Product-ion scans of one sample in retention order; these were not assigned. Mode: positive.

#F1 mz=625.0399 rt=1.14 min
#m/e | abundance
477.990 | 0.06
540.005 | 0.13
558.019 | 0.05
622.030 | 1.00
623.034 | 0.27

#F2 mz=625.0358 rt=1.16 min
#m/e | abundance
475.991 | 0.05
477.991 | 0.07
540.006 | 0.17
541.008 | 0.04
558.017 | 0.06
622.028 | 1.00
623.032 | 0.31

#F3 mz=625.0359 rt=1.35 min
#m/e | abundance
393.969 | 0.04
477.989 | 0.05
540.005 | 0.14
558.017 | 0.05
622.027 | 1.00
623.033 | 0.26

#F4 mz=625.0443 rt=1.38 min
#m/e | abundance
477.990 | 0.07
540.006 | 0.16
558.015 | 0.06
622.029 | 1.00
623.033 | 0.29

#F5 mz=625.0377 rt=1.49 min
#m/e | abundance
477.988 | 0.06
540.006 | 0.12
558.020 | 0.04
622.031 | 1.00
623.034 | 0.27

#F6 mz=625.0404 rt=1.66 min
#m/e | abundance
455.988 | 0.04
477.996 | 0.06
540.008 | 0.16
558.014 | 0.04
622.029 | 1.00
623.033 | 0.33

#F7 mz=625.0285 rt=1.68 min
#m/e | abundance
477.994 | 0.06
540.010 | 0.16
558.022 | 0.05
622.032 | 1.00
623.033 | 0.27

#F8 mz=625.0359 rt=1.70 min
#m/e | abundance
477.989 | 0.05
540.007 | 0.15
558.016 | 0.04
622.028 | 1.00
623.029 | 0.24

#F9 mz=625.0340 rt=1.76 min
#m/e | abundance
455.983 | 0.05
477.991 | 0.05
540.008 | 0.15
558.014 | 0.04
622.028 | 1.00
623.032 | 0.29

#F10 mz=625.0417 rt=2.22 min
#m/e | abundance
475.991 | 0.05
477.993 | 0.05
540.005 | 0.13
558.015 | 0.05
622.029 | 1.00
623.030 | 0.27

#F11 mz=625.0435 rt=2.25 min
#m/e | abundance
477.991 | 0.06
540.007 | 0.14
558.014 | 0.05
622.029 | 1.00
623.033 | 0.29

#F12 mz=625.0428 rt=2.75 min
#m/e | abundance
475.994 | 0.04
477.986 | 0.05
540.004 | 0.13
558.021 | 0.04
622.030 | 1.00
623.034 | 0.25

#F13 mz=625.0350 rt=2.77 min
#m/e | abundance
477.990 | 0.06
540.006 | 0.14
558.018 | 0.05
622.029 | 1.00
623.033 | 0.26

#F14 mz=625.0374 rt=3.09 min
#m/e | abundance
477.989 | 0.06
540.007 | 0.16
541.006 | 0.04
622.029 | 1.00
623.031 | 0.25

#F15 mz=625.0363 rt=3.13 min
#m/e | abundance
393.965 | 0.04
475.988 | 0.05
477.990 | 0.09
540.009 | 0.16
541.017 | 0.05
558.017 | 0.07
622.029 | 1.00
623.030 | 0.25

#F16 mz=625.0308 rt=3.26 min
#m/e | abundance
475.995 | 0.04
477.986 | 0.07
540.005 | 0.13
558.023 | 0.05
622.029 | 1.00
623.032 | 0.27

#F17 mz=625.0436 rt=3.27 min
#m/e | abundance
455.986 | 0.04
477.992 | 0.06
540.006 | 0.14
558.011 | 0.04
622.028 | 1.00
623.031 | 0.27

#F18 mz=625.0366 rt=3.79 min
#m/e | abundance
393.969 | 0.05
477.991 | 0.05
540.008 | 0.13
558.014 | 0.05
622.029 | 1.00
623.034 | 0.24

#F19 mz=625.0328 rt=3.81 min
#m/e | abundance
477.989 | 0.07
540.006 | 0.14
541.008 | 0.04
558.019 | 0.06
622.030 | 1.00
623.030 | 0.24

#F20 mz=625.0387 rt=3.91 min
#m/e | abundance
393.974 | 0.04
475.995 | 0.06
477.988 | 0.07
540.004 | 0.18
558.017 | 0.05
622.030 | 1.00
623.036 | 0.29

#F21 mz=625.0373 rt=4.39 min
#m/e | abundance
393.972 | 0.04
477.992 | 0.07
540.006 | 0.14
622.029 | 1.00
623.032 | 0.27

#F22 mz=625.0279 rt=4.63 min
#m/e | abundance
477.989 | 0.06
540.009 | 0.13
622.028 | 1.00
623.030 | 0.26

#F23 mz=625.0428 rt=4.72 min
#m/e | abundance
477.987 | 0.08
540.007 | 0.12
622.027 | 1.00
623.033 | 0.24

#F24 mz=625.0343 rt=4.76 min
#m/e | abundance
477.990 | 0.08
540.009 | 0.11
558.019 | 0.04
622.029 | 1.00
623.033 | 0.27

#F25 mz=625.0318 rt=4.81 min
#m/e | abundance
477.992 | 0.07
540.006 | 0.18
541.007 | 0.04
558.020 | 0.05
622.031 | 1.00
623.033 | 0.31

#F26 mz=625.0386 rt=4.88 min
#m/e | abundance
393.972 | 0.04
477.991 | 0.08
540.007 | 0.15
558.017 | 0.04
622.029 | 1.00
623.029 | 0.23

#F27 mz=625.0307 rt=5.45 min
#m/e | abundance
477.986 | 0.06
540.003 | 0.11
622.029 | 1.00
623.031 | 0.26

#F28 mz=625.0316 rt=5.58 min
#m/e | abundance
393.970 | 0.04
475.996 | 0.05
477.992 | 0.06
540.001 | 0.12
558.018 | 0.05
622.031 | 1.00
623.032 | 0.26

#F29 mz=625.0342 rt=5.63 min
#m/e | abundance
393.971 | 0.05
475.991 | 0.04
477.990 | 0.05
540.004 | 0.16
622.027 | 1.00
623.033 | 0.27

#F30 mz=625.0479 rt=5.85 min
#m/e | abundance
455.986 | 0.04
477.987 | 0.08
540.005 | 0.16
541.002 | 0.04
622.026 | 1.00
623.031 | 0.27

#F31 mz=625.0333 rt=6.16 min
#m/e | abundance
477.983 | 0.05
540.003 | 0.16
558.023 | 0.04
622.028 | 1.00
623.032 | 0.26

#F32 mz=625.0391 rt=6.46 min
#m/e | abundance
415.980 | 0.04
475.994 | 0.05
477.992 | 0.04
540.004 | 0.16
558.020 | 0.05
622.028 | 1.00
623.031 | 0.25

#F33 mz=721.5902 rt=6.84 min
#m/e | abundance
86.096 | 0.04
103.096 | 0.04
162.072 | 0.05
169.099 | 0.04
184.074 | 1.00
185.074 | 0.13
220.149 | 0.04
242.145 | 0.04
336.936 | 0.04
573.456 | 0.04
666.486 | 0.11

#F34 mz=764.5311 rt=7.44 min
#m/e | abundance
95.086 | 0.06
97.063 | 0.06
123.111 | 0.05
132.092 | 0.04
183.989 | 0.05
184.073 | 1.00
185.077 | 0.18
186.082 | 0.10
203.180 | 0.05
341.279 | 0.05
450.299 | 0.05

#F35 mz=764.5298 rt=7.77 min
#m/e | abundance
109.103 | 0.07
184.074 | 1.00
185.077 | 0.11
186.078 | 0.07
239.238 | 0.04
339.290 | 0.07
623.506 | 0.14
624.507 | 0.04
627.537 | 0.08
667.393 | 0.04

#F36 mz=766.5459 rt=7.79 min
#m/e | abundance
146.984 | 0.04
184.074 | 1.00
623.506 | 0.11
625.514 | 0.08
627.528 | 0.12
628.534 | 0.04

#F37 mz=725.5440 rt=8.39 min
#m/e | abundance
109.102 | 0.06
121.099 | 0.07
138.056 | 0.05
146.981 | 0.09
175.148 | 0.05
184.074 | 1.00
185.076 | 0.06
203.182 | 0.11
279.267 | 0.12
337.276 | 0.07
339.295 | 0.07
359.265 | 0.06
361.272 | 0.22
362.278 | 0.10
363.278 | 0.05
364.259 | 0.16
365.256 | 0.08
668.430 | 0.05

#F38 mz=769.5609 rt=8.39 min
#m/e | abundance
184.073 | 1.00
185.077 | 0.11
203.171 | 0.04
339.294 | 0.05
341.305 | 0.11
627.534 | 0.15
628.536 | 0.07

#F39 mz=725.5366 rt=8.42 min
#m/e | abundance
107.088 | 0.06
133.099 | 0.05
146.982 | 0.18
184.073 | 1.00
203.179 | 0.11
204.177 | 0.06
279.278 | 0.05
361.273 | 0.26
362.277 | 0.06
363.286 | 0.05
364.264 | 0.06
438.287 | 0.05
542.503 | 0.05
543.439 | 0.05
545.446 | 0.07
666.484 | 0.06
667.434 | 0.05
667.484 | 0.06

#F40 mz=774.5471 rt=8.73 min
#m/e | abundance
111.118 | 0.05
125.005 | 0.06
125.996 | 0.06
146.980 | 0.17
184.074 | 1.00
185.081 | 0.11
190.018 | 0.06
339.281 | 0.06
385.269 | 0.06
388.287 | 0.06
595.461 | 0.08

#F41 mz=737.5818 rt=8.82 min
#m/e | abundance
184.073 | 1.00
185.076 | 0.19
186.076 | 0.10

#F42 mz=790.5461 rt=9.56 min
#m/e | abundance
109.105 | 0.04
146.983 | 0.05
164.009 | 0.13
184.072 | 1.00
185.078 | 0.17
354.281 | 0.04
651.529 | 0.05
652.544 | 0.05

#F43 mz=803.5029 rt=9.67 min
#m/e | abundance
146.980 | 0.27
184.073 | 1.00
186.076 | 0.06
266.986 | 0.05
282.001 | 0.04
283.989 | 0.13
547.132 | 0.04
621.481 | 0.08
623.517 | 0.05
745.478 | 0.05

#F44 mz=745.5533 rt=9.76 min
#m/e | abundance
129.067 | 0.06
135.118 | 0.14
149.000 | 0.08
184.074 | 1.00
189.136 | 0.07
266.285 | 0.06
279.264 | 0.11
313.272 | 0.09
364.252 | 0.12
365.284 | 0.07
385.272 | 0.94
386.280 | 0.12
600.511 | 0.08
601.519 | 0.13
602.519 | 0.11
603.505 | 0.08
604.562 | 0.07
607.493 | 0.07

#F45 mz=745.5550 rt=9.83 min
#m/e | abundance
91.051 | 0.06
107.082 | 0.09
111.117 | 0.05
123.116 | 0.06
131.083 | 0.05
146.002 | 0.05
151.151 | 0.05
159.121 | 0.06
184.073 | 1.00
279.264 | 0.13
364.262 | 0.09
385.226 | 0.08
385.273 | 0.55
386.266 | 0.08
601.511 | 0.14
602.542 | 0.07
603.534 | 0.10
607.505 | 0.06

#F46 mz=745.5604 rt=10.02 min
#m/e | abundance
97.104 | 0.07
145.098 | 0.07
164.009 | 0.07
184.044 | 0.08
184.071 | 1.00
185.074 | 0.12
186.081 | 0.07
197.005 | 0.08
266.281 | 0.11
279.264 | 0.12
313.286 | 0.07
364.258 | 0.10
385.275 | 0.56
386.278 | 0.14
387.293 | 0.07
560.523 | 0.07
600.506 | 0.07
603.528 | 0.15

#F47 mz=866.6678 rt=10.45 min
#m/e | abundance
86.098 | 0.06
109.101 | 0.06
129.064 | 0.06
146.973 | 0.05
447.367 | 0.06
604.521 | 0.05
621.490 | 0.07
622.496 | 0.06
747.527 | 0.06
806.563 | 0.07
810.506 | 0.06
866.667 | 1.00

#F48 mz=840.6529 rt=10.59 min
#m/e | abundance
131.080 | 0.05
146.981 | 0.15
245.927 | 0.05
251.134 | 0.05
282.269 | 0.06
300.294 | 0.07
339.290 | 0.08
597.483 | 0.05
598.510 | 0.05
604.530 | 0.05
617.499 | 0.05
646.602 | 0.05
664.621 | 0.17
682.663 | 0.06
721.479 | 0.06
780.547 | 0.18
782.563 | 0.05
840.657 | 1.00

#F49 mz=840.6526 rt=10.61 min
#m/e | abundance
97.065 | 0.06
175.029 | 0.04
282.283 | 0.14
286.090 | 0.05
300.293 | 0.06
386.247 | 0.05
460.261 | 0.05
505.209 | 0.04
664.608 | 0.10
664.648 | 0.06
682.614 | 0.04
780.554 | 0.16
780.645 | 0.05
781.531 | 0.08
781.568 | 0.07
840.652 | 1.00

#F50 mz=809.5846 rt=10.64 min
#m/e | abundance
86.097 | 0.07
146.979 | 0.18
164.982 | 0.05
171.010 | 0.04
175.160 | 0.05
184.074 | 1.00
185.078 | 0.05
504.254 | 0.05
566.265 | 0.04
600.506 | 0.04
601.499 | 0.05
622.476 | 0.08
623.498 | 0.10
624.506 | 0.06
643.525 | 0.05
748.485 | 0.06
748.530 | 0.06

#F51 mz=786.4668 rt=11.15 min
#m/e | abundance
105.051 | 0.05
135.002 | 0.07
163.999 | 0.06
184.072 | 1.00
186.074 | 0.11
376.274 | 0.06
560.991 | 0.05
649.531 | 0.05
666.465 | 0.07
669.548 | 0.10
670.541 | 0.07
723.485 | 0.08
726.565 | 0.06
747.480 | 0.09

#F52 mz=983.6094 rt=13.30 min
#m/e | abundance
274.093 | 0.07
287.245 | 0.05
313.271 | 0.07
339.290 | 1.00
340.294 | 0.22
361.274 | 0.39
362.278 | 0.14
363.289 | 0.54
364.288 | 0.15
365.299 | 0.22
389.304 | 0.10
480.307 | 0.23
481.297 | 0.09
502.281 | 0.21
503.294 | 0.05
504.301 | 0.15
506.319 | 0.07
530.339 | 0.06

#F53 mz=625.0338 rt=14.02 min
#m/e | abundance
393.970 | 0.04
477.989 | 0.09
540.008 | 0.16
541.008 | 0.05
558.019 | 0.04
622.028 | 1.00
623.033 | 0.28

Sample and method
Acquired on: maXis
Study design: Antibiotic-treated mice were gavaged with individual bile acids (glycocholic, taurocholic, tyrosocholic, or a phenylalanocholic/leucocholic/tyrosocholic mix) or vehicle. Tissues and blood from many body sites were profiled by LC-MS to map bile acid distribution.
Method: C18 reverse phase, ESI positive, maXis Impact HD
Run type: blank
Project: Antibiotic Mice All Tissue
Keywords: Antibiotics, Bile Acids, Mice tissue
Repository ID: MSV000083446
